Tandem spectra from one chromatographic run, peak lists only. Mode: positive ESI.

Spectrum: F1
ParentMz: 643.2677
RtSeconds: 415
peaks:
  109.1006: 46
  441.1914: 64
  467.1645: 55
  469.1889: 45
  495.1581: 102
  496.1840: 68
  497.1691: 52
  515.2267: 84
  529.1793: 56
  555.2258: 342
  556.2357: 198
  557.2452: 76
  583.2166: 999
  584.2197: 508
  585.1617: 47
  585.2267: 354
  586.2053: 72
  587.2054: 66
  611.2386: 50
  615.2408: 89
  640.4089: 100
  641.4070: 51

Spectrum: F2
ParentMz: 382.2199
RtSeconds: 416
peaks:
  93.0707: 86
  116.0637: 55
  119.0802: 62
  147.1066: 60
  153.0188: 71
  155.0831: 55
  186.9783: 89
  199.0276: 91
  203.0268: 63
  203.0604: 118
  211.0623: 84
  215.1167: 76
  227.0501: 55
  249.0818: 182
  251.0964: 63
  267.0891: 240
  285.1017: 999
  286.1022: 148
  303.1132: 54
  317.1792: 149
  335.1855: 73
  339.2146: 70

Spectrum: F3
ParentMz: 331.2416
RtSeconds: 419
peaks:
  91.0531: 116
  104.0642: 89
  117.0675: 155
  119.0848: 999
  120.0879: 169
  123.1162: 61
  131.0560: 54
  212.2343: 310
  274.0372: 73
  284.0207: 74

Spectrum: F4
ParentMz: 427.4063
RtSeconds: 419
peaks:
  112.9978: 182
  137.1361: 52
  203.0270: 39
  267.2685: 43
  309.2831: 79
  311.2983: 41
  313.2701: 82
  317.1880: 48
  324.3277: 999
  325.3292: 274
  340.2303: 41

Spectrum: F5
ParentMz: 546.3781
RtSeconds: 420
peaks:
  86.0955: 46
  104.1065: 272
  146.9812: 191
  184.0746: 30
  216.9776: 33
  341.3023: 169
  342.3078: 75
  487.2817: 999
  488.2794: 326
  489.2887: 63
  506.3578: 36

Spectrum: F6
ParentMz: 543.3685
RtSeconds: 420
peaks:
  104.1070: 621
  107.0832: 38
  133.0984: 32
  146.9825: 217
  162.9419: 36
  184.0725: 80
  193.1220: 68
  216.9819: 61
  254.9930: 32
  341.3083: 271
  342.3130: 41
  364.0186: 30
  477.2314: 54
  487.2797: 999
  488.2603: 35
  488.2910: 51
  506.3562: 140
  507.3654: 85

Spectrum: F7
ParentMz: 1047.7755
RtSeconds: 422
peaks:
  104.1062: 195
  184.0732: 344
  185.0847: 58
  487.2776: 51
  506.3633: 81
  507.3470: 33
  524.3698: 999
  525.3748: 347
  526.3890: 49
  546.3458: 51
  622.0223: 69

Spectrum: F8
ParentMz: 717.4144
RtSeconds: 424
peaks:
  83.0505: 174
  184.0728: 209
  255.1322: 263
  285.0970: 235
  335.2589: 202
  343.2430: 256
  365.1402: 166
  439.1599: 999
  440.1621: 168
  519.2901: 586
  520.3209: 232
  521.2912: 168
  530.3600: 166
  566.2635: 172
  580.2665: 174
  635.2487: 179

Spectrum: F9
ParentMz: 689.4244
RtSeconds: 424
peaks:
  104.0998: 179
  115.0664: 114
  133.0288: 138
  146.9865: 124
  221.1200: 175
  235.1331: 145
  243.0874: 175
  275.1037: 141
  275.1565: 119
  307.2282: 145
  308.2321: 114
  333.1526: 132
  335.2598: 153
  439.1941: 455
  440.1958: 182
  473.1567: 185
  491.2626: 999
  492.2639: 206
  529.3545: 116
  529.3910: 117
  602.0242: 265
  622.0264: 222

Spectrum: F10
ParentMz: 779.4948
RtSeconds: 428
peaks:
  95.0842: 170
  144.0975: 175
  145.1018: 222
  184.0701: 228
  243.2120: 168
  273.2188: 175
  275.2015: 217
  283.1526: 209
  300.1167: 164
  335.2580: 190
  340.2620: 196
  501.2336: 377
  502.2296: 187
  519.2921: 999
  520.3000: 343
  622.0251: 185
  663.3826: 207
  777.4212: 253

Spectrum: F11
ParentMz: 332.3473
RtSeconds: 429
peaks:
  88.0725: 60
  91.0543: 574
  107.0833: 86
  119.0853: 263
  171.9124: 53
  212.2350: 74
  240.2696: 999
  241.2711: 268
  256.0333: 56

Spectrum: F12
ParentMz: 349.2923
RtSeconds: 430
peaks:
  109.0692: 50
  123.0784: 116
  136.0866: 54
  179.1424: 999
  180.1470: 219
  193.1538: 41
  331.2686: 30

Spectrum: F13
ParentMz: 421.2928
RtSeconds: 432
peaks:
  80.9731: 39
  98.9830: 309
  155.0106: 999
  156.0148: 129
  174.0031: 43
  183.0397: 807
  419.2738: 82

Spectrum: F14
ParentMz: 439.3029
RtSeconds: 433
peaks:
  98.9838: 426
  109.1020: 51
  116.9963: 34
  123.1167: 65
  127.0152: 161
  155.0092: 654
  183.0408: 634
  201.0505: 35
  239.2392: 51
  257.2530: 57
  313.2738: 999
  314.2773: 231
  317.1756: 94
  335.1909: 127
  336.1933: 48

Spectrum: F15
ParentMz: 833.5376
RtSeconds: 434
peaks:
  283.0168: 212
  291.1923: 217
  365.2325: 428
  439.2225: 206
  477.2345: 412
  478.2420: 212
  483.2431: 999
  485.1277: 236
  491.1801: 212
  491.2610: 773
  492.2710: 219
  574.5040: 337
  583.3069: 319
  813.3582: 230
  831.4709: 487

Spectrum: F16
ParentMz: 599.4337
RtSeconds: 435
peaks:
  119.0843: 91
  121.1020: 91
  123.0780: 84
  133.0980: 82
  135.1153: 88
  145.1004: 134
  151.0762: 113
  165.0909: 419
  167.1072: 108
  181.1267: 87
  183.1005: 82
  185.1310: 150
  189.1296: 83
  191.1083: 84
  203.1445: 176
  209.1371: 81
  221.1537: 999
  222.1575: 136
  247.1673: 173
  311.2029: 82
  327.2260: 115
  337.2080: 107

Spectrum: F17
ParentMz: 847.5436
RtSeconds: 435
peaks:
  131.0857: 358
  176.1251: 262
  227.0992: 262
  267.1576: 282
  283.1299: 315
  285.1025: 295
  301.1395: 325
  309.1674: 717
  313.2766: 986
  314.2717: 408
  327.1260: 335
  335.2585: 385
  351.2175: 471
  437.1834: 428
  467.1442: 266
  479.2465: 295
  483.2334: 372
  519.2842: 999
  520.3160: 256
  569.2985: 315
  845.4908: 764

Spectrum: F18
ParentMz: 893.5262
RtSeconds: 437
peaks:
  175.1164: 547
  615.2686: 568
  681.3459: 999
  833.4835: 390
  891.4396: 411

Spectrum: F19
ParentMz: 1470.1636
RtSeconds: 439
peaks:
  120.0796: 203
  133.0572: 152
  136.0746: 118
  254.1144: 252
  263.1033: 261
  267.1481: 254
  280.1296: 999
  281.1370: 164
  284.1966: 165
  295.1490: 201
  341.1427: 205
  359.1567: 151
  365.1461: 119
  407.1695: 108
  427.1980: 203
  428.2003: 117
  455.1852: 193
  473.2088: 128
  512.2122: 126
  791.3343: 165
  792.3276: 106
  938.4025: 126

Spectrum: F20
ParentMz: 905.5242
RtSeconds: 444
peaks:
  97.0282: 438
  105.0481: 427
  186.0722: 450
  199.0508: 427
  347.0971: 488
  405.1353: 511
  415.1743: 522
  547.9765: 433
  569.6511: 472
  627.2615: 993
  681.3643: 999
  743.4402: 843
  847.5210: 760

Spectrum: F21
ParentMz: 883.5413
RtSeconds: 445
peaks:
  127.0411: 39
  147.1220: 44
  149.1344: 32
  161.0974: 69
  163.1474: 30
  171.1185: 122
  179.1405: 36
  189.1221: 89
  207.1360: 203
  208.1466: 63
  261.2230: 104
  279.1598: 40
  281.1754: 685
  282.1807: 56
  335.2581: 999
  336.2579: 140
  449.3526: 34
  541.3872: 857
  542.3923: 251

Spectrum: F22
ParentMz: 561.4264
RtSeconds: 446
peaks:
  109.1021: 293
  121.0984: 352
  147.1157: 260
  335.2593: 286
  439.3437: 273
  559.2939: 999

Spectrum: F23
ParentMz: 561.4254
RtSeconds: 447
peaks:
  115.0554: 179
  117.0672: 183
  209.1189: 175
  218.9974: 308
  559.2863: 999

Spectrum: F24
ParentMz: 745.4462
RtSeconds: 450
peaks:
  135.1152: 432
  163.1170: 253
  249.1120: 852
  356.0117: 314
  467.2029: 250
  469.2037: 544
  488.2194: 263
  519.2966: 999
  520.2921: 557
  565.3926: 256
  743.4518: 947

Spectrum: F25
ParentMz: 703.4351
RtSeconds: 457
peaks:
  149.1335: 53
  184.0711: 119
  184.8895: 84
  195.1354: 72
  235.1290: 139
  243.0847: 105
  265.1479: 51
  269.1702: 67
  275.1945: 69
  307.2256: 103
  324.2902: 54
  413.2999: 54
  453.2141: 602
  454.2192: 99
  469.2905: 58
  491.2615: 999
  492.2616: 287
  541.3506: 89
  579.2734: 51
  607.2519: 67
  622.0358: 59
  701.4701: 62

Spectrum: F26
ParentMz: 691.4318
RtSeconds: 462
peaks:
  91.0520: 245
  121.1018: 208
  145.1010: 282
  147.1154: 172
  160.1219: 168
  161.0965: 161
  161.1379: 176
  189.1238: 174
  215.1795: 172
  281.1735: 999
  307.2258: 470
  335.2573: 170
  413.1761: 691
  414.2101: 278
  497.3152: 155
  513.3699: 772
  514.3646: 259
  519.2911: 613
  520.0042: 210
  539.9987: 174
  602.0164: 274
  639.9910: 172

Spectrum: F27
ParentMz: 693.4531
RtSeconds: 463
peaks:
  93.0698: 81
  121.1026: 115
  147.1165: 99
  161.1304: 101
  171.1222: 82
  173.1305: 87
  189.1261: 93
  207.1379: 170
  208.1481: 66
  215.1836: 93
  233.1903: 103
  281.1733: 351
  282.1801: 76
  301.0983: 71
  307.2259: 202
  413.1769: 139
  513.3572: 265
  514.3655: 149
  519.2932: 119
  520.2956: 101
  524.5065: 101
  691.4046: 999

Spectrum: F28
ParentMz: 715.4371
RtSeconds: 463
peaks:
  264.2412: 342
  267.0907: 800
  307.2167: 307
  465.2076: 458
  491.2596: 999
  492.2624: 876

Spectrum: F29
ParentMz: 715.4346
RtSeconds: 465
peaks:
  91.0359: 55
  101.0217: 53
  121.1004: 99
  127.0369: 47
  145.0450: 47
  170.0097: 41
  171.1161: 55
  185.0394: 46
  189.1286: 47
  207.1433: 60
  243.0923: 70
  247.1310: 198
  303.1121: 46
  307.2250: 128
  465.2149: 328
  466.2218: 98
  469.2798: 136
  491.2632: 999
  492.2725: 201
  493.2646: 56
  553.3487: 42
  605.0295: 45

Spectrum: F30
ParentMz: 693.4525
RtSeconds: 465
peaks:
  93.0698: 68
  109.0998: 66
  119.0848: 66
  121.1015: 130
  147.1159: 182
  161.1327: 105
  171.1152: 176
  189.1299: 84
  207.1375: 344
  215.1801: 142
  233.1876: 98
  281.1747: 519
  282.1788: 104
  307.2263: 999
  308.2311: 236
  309.2309: 64
  413.1808: 119
  414.1848: 68
  513.3571: 682
  514.3625: 215
  519.2969: 78
  691.4018: 343

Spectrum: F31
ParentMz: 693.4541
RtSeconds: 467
peaks:
  93.0695: 56
  107.0840: 77
  121.1019: 105
  133.1008: 72
  135.1166: 91
  145.1014: 75
  147.1164: 171
  159.1200: 53
  161.1318: 63
  171.1178: 197
  189.1295: 86
  207.1373: 321
  215.1804: 101
  233.1911: 119
  281.1750: 499
  282.1770: 101
  307.2271: 999
  308.2307: 277
  413.1779: 57
  513.3573: 585
  514.3602: 215
  691.4014: 213

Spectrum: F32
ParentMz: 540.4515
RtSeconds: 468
peaks:
  93.0691: 39
  101.0233: 34
  102.0919: 261
  123.1155: 138
  126.1008: 34
  167.0095: 34
  184.0700: 120
  255.2093: 34
  256.2602: 117
  281.0563: 49
  283.2640: 435
  284.2649: 115
  300.2881: 60
  340.2713: 36
  340.3204: 999
  341.3259: 210
  356.2751: 35
  382.2033: 37

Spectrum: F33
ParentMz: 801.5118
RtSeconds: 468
peaks:
  85.0293: 339
  205.2023: 276
  244.1263: 301
  333.2007: 273
  335.2591: 311
  491.2600: 999
  492.2604: 405
  551.2662: 294
  798.4521: 831

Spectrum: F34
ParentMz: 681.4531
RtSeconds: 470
peaks:
  107.0837: 94
  121.1012: 349
  135.1193: 92
  139.1129: 152
  147.1158: 103
  149.0989: 71
  149.1319: 86
  159.1136: 62
  167.1069: 134
  241.1432: 999
  242.1474: 140
  259.0835: 63
  261.2245: 157
  262.2289: 77
  264.2721: 110
  335.2565: 507
  336.2618: 69
  345.2424: 123
  361.2351: 68
  501.3524: 139
  508.5021: 100
  622.0291: 227

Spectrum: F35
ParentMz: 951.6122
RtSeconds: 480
peaks:
  127.0373: 92
  147.1199: 79
  149.1335: 175
  173.0485: 112
  229.1401: 202
  261.2212: 69
  269.1728: 104
  275.1983: 71
  310.2117: 70
  335.2609: 999
  336.2647: 126
  349.2444: 139
  413.2147: 109
  453.2580: 78
  489.3557: 115
  529.3890: 319
  530.4028: 134
  569.4163: 263
  570.4184: 103
  609.4470: 97
  673.4541: 75
  948.5303: 119

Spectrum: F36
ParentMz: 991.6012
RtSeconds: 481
peaks:
  200.1568: 285
  247.1375: 292
  622.0490: 363
  661.6363: 411
  681.3372: 999
  717.4301: 311

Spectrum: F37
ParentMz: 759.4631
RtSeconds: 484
peaks:
  115.0433: 212
  121.0674: 360
  121.0968: 254
  135.1174: 240
  159.1265: 456
  169.1033: 308
  173.1187: 235
  203.1418: 212
  215.1826: 348
  229.1916: 289
  257.1902: 214
  275.2074: 466
  276.2016: 411
  291.1942: 306
  307.2307: 999
  335.2592: 583
  349.2425: 367
  481.2017: 764
  519.1749: 247
  519.2969: 832
  520.2978: 383
  599.4451: 226

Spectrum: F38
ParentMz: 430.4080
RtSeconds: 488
peaks:
  111.1157: 52
  311.2934: 999
  312.2987: 161
  319.1997: 144
  320.1949: 64
  337.2050: 490
  338.2025: 93
  355.2212: 59
  360.2122: 54

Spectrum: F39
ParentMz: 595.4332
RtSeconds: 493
peaks:
  317.1794: 969
  318.1826: 182
  335.1898: 999
  336.1938: 213
  358.2092: 41

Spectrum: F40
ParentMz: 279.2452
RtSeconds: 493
peaks:
  77.0384: 74
  79.0505: 100
  81.0693: 316
  91.0549: 137
  93.0690: 189
  95.0852: 999
  96.0892: 108
  105.0698: 104
  107.0834: 277
  109.1013: 675
  119.0864: 134
  121.1003: 141
  123.1151: 227
  131.0868: 101
  133.1031: 92
  135.1167: 171
  137.1312: 97
  145.0993: 132
  147.1145: 72
  149.1344: 100
  159.1185: 78
  187.1531: 135

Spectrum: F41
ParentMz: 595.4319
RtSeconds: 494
peaks:
  317.1793: 947
  318.1839: 195
  335.1904: 999
  336.1933: 188

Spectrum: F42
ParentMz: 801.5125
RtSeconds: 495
peaks:
  233.1920: 36
  243.0829: 40
  305.1726: 55
  307.2255: 70
  333.2059: 308
  334.2041: 47
  469.2808: 36
  491.1780: 35
  491.2608: 999
  492.2662: 299
  493.2679: 44
  519.2576: 105
  519.2979: 109
  520.2602: 122
  521.2646: 67
  523.2557: 87
  551.2825: 374
  552.2889: 125
  639.4340: 51
  703.4033: 41
  798.4538: 33
  799.4362: 69

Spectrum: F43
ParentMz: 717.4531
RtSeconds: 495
peaks:
  85.0285: 51
  95.0829: 50
  109.1005: 93
  121.0997: 80
  221.1154: 96
  237.1866: 63
  243.0825: 55
  255.1563: 59
  275.2002: 54
  279.2332: 93
  317.1775: 504
  318.1851: 125
  335.1892: 497
  335.2499: 83
  336.1917: 154
  437.1835: 49
  439.1930: 333
  440.2038: 75
  519.2941: 999
  520.2946: 192
  580.2676: 186
  667.2764: 74

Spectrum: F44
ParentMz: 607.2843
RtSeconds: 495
peaks:
  200.0330: 86
  303.1073: 105
  328.1039: 89
  330.1317: 227
  332.1514: 319
  333.1524: 223
  350.1545: 84
  433.2016: 69
  473.1953: 72
  475.2083: 74
  491.2387: 99
  501.2378: 101
  502.2360: 73
  519.2373: 463
  520.2450: 273
  547.1536: 69
  547.2372: 999
  548.2382: 340
  549.2339: 82
  551.2619: 69
  579.2632: 509
  580.2614: 320

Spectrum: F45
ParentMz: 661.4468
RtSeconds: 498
peaks:
  145.0527: 152
  193.1227: 174
  285.1019: 152
  335.1908: 201
  343.2273: 154
  363.1822: 188
  379.1745: 151
  380.2278: 140
  462.2600: 377
  476.2711: 613
  589.3596: 999
  590.3566: 185
  591.3723: 144
  658.3162: 152

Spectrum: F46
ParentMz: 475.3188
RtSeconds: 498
peaks:
  96.0460: 52
  152.9761: 40
  168.9849: 38
  175.0163: 67
  251.0485: 858
  252.0517: 188
  307.1103: 999
  308.1100: 247
  363.1682: 690
  364.1773: 72
  401.1872: 47
  419.2312: 51

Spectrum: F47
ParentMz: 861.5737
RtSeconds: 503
peaks:
  123.0405: 292
  158.9836: 281
  307.1602: 321
  313.2696: 379
  365.2449: 339
  366.2104: 339
  519.2990: 908
  520.2971: 295
  583.3097: 536
  801.4788: 999
  802.4766: 434
  803.4964: 306

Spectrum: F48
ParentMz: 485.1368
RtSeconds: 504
peaks:
  172.9905: 730
  224.0645: 701
  225.0381: 673
  226.0644: 999
  281.0622: 701
  299.0499: 893
  300.0571: 765
  301.0650: 595
  302.0574: 602

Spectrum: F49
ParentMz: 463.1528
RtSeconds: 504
peaks:
  149.0466: 32
  167.0525: 48
  207.0310: 77
  208.0332: 58
  223.0644: 534
  224.0663: 90
  225.0437: 999
  226.0431: 190
  227.0381: 109
  266.9957: 40
  281.0532: 142
  283.0321: 127
  285.0110: 165
  299.0621: 936
  300.0621: 276
  301.0582: 138
  355.0680: 57

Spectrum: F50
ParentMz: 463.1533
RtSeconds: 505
peaks:
  167.0562: 88
  207.0327: 109
  223.0638: 414
  224.0638: 82
  225.0431: 999
  226.0429: 206
  227.0331: 77
  267.0005: 37
  281.0490: 142
  282.0511: 38
  283.0305: 100
  285.0106: 124
  286.0093: 46
  299.0614: 820
  300.0643: 235
  301.0616: 115
  355.0709: 44

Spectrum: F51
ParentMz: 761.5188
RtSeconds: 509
peaks:
  95.0824: 104
  109.0981: 111
  121.1013: 125
  149.0979: 106
  149.1351: 154
  159.1140: 110
  173.0426: 111
  173.1307: 107
  195.1373: 103
  233.1926: 128
  257.1879: 138
  269.1759: 128
  275.2051: 106
  307.1865: 114
  307.2270: 999
  308.2297: 170
  413.2163: 225
  501.3579: 587
  502.3611: 167
  581.4218: 137
  599.4272: 132
  645.4045: 104

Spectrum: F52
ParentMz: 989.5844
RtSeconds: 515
peaks:
  681.3416: 999
  682.3328: 237
  711.3290: 201

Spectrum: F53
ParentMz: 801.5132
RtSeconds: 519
peaks:
  149.1350: 213
  305.1682: 152
  335.2598: 145
  502.4116: 169
  519.2928: 760
  520.2966: 191
  523.2521: 999
  524.2633: 324
  542.4879: 143
  799.4498: 541

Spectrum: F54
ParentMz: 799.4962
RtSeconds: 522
peaks:
  229.1398: 215
  241.1418: 235
  331.1848: 156
  350.2402: 239
  491.2652: 999
  492.2639: 646
  493.2755: 142
  519.2992: 420
  520.2910: 237
  523.2520: 474
  549.2665: 621
  797.4280: 289

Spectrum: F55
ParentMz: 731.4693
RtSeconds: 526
peaks:
  101.0256: 166
  121.0995: 172
  149.1291: 321
  235.1234: 191
  241.1948: 164
  283.1205: 172
  353.1823: 162
  453.2077: 523
  518.7868: 164
  519.2953: 999
  520.2944: 174
  612.4494: 162

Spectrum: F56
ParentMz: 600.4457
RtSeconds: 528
peaks:
  119.0847: 266
  121.1003: 310
  145.1008: 467
  157.1012: 596
  159.1165: 369
  165.0904: 663
  167.1066: 305
  171.1167: 424
  173.1327: 278
  183.1172: 282
  185.1309: 352
  195.1182: 241
  197.1322: 360
  199.1472: 241
  203.1436: 494
  209.1337: 352
  221.1532: 999
  233.1537: 385
  237.1510: 311
  303.1964: 464
  352.2391: 576
  365.2473: 258

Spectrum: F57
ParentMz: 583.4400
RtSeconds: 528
peaks:
  105.0696: 470
  119.0848: 434
  121.1002: 431
  133.1003: 448
  143.0866: 380
  145.1014: 765
  157.1009: 798
  165.0914: 669
  171.1153: 421
  173.1326: 633
  183.1162: 563
  185.1316: 447
  195.1160: 421
  197.1333: 588
  199.1482: 534
  203.1432: 335
  209.1328: 554
  211.1496: 317
  221.1538: 999
  223.1495: 395
  233.1324: 343
  275.1809: 402

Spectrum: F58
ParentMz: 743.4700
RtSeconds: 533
peaks:
  137.1387: 86
  147.0903: 89
  155.1058: 85
  177.0078: 110
  189.1240: 83
  229.1638: 120
  239.2396: 83
  247.1644: 94
  281.1725: 111
  313.2011: 435
  331.2177: 440
  335.2609: 146
  369.2295: 120
  411.1994: 84
  415.2408: 258
  416.2399: 124
  465.2119: 999
  466.2120: 167
  519.2927: 720
  520.3000: 271

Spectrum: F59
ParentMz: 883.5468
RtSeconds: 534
peaks:
  107.0853: 194
  172.1351: 142
  301.9128: 117
  314.2759: 133
  322.1370: 127
  347.1027: 128
  349.1718: 197
  627.2604: 999
  628.2691: 366
  659.3553: 453
  721.4485: 239
  722.4468: 188
  743.4222: 139

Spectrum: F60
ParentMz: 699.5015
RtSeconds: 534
peaks:
  91.0525: 78
  95.0867: 145
  105.0705: 117
  107.0783: 84
  119.0825: 82
  147.1112: 238
  161.1329: 112
  171.1180: 299
  189.1272: 139
  199.0249: 72
  207.1380: 249
  208.1410: 108
  227.1250: 120
  239.2393: 85
  281.1735: 608
  282.1831: 82
  313.2723: 999
  314.2782: 227
  335.2583: 125
  519.4055: 617
  520.4100: 172
  622.0333: 197

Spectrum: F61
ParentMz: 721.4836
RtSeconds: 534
peaks:
  93.0679: 51
  105.0701: 51
  107.0852: 71
  121.1006: 64
  133.1001: 55
  145.0991: 77
  147.1150: 187
  161.1321: 169
  171.1171: 216
  189.1314: 96
  207.1376: 268
  243.2100: 79
  261.2242: 137
  262.2230: 50
  281.1748: 598
  282.1780: 83
  335.2585: 999
  336.2617: 211
  337.2635: 55
  541.3870: 605
  542.3918: 244
  543.3958: 67

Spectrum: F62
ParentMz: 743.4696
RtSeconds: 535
peaks:
  109.1018: 51
  127.0400: 31
  135.1167: 36
  183.0654: 43
  185.0405: 31
  201.0802: 37
  243.0868: 56
  247.1292: 147
  261.2223: 33
  299.1191: 56
  335.2572: 80
  465.1542: 44
  465.2078: 489
  466.2159: 106
  497.3074: 55
  519.2932: 999
  520.2967: 239
  521.3077: 55
  581.3885: 71

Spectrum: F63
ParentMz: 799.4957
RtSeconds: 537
peaks:
  93.0715: 39
  133.1032: 39
  135.1171: 31
  301.0903: 43
  307.2279: 36
  309.2406: 30
  331.1897: 169
  491.1984: 58
  491.2650: 999
  492.2645: 270
  497.3406: 39
  499.1843: 41
  519.2899: 63
  549.2675: 256
  550.2723: 128
  551.2625: 47
  599.4043: 30
  637.4066: 49
  743.4312: 183
  743.5068: 44

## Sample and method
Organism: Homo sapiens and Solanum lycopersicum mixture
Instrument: maXis
Study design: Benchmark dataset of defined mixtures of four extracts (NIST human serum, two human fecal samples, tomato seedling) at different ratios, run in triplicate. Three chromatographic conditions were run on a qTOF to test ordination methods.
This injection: material: mixture of human serum (NIST SRM 1950), human fecal extracts and tomato seedling extract; serum percent: 25; extract: 70/30 methanol/water, SPE Oasis HLB
Title: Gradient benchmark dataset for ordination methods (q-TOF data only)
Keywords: Non targeted LC-MS/MS, metabolomics, Benchmarking dataset, Gradient benchmarking dataset, Pyramid benchmarking dataset
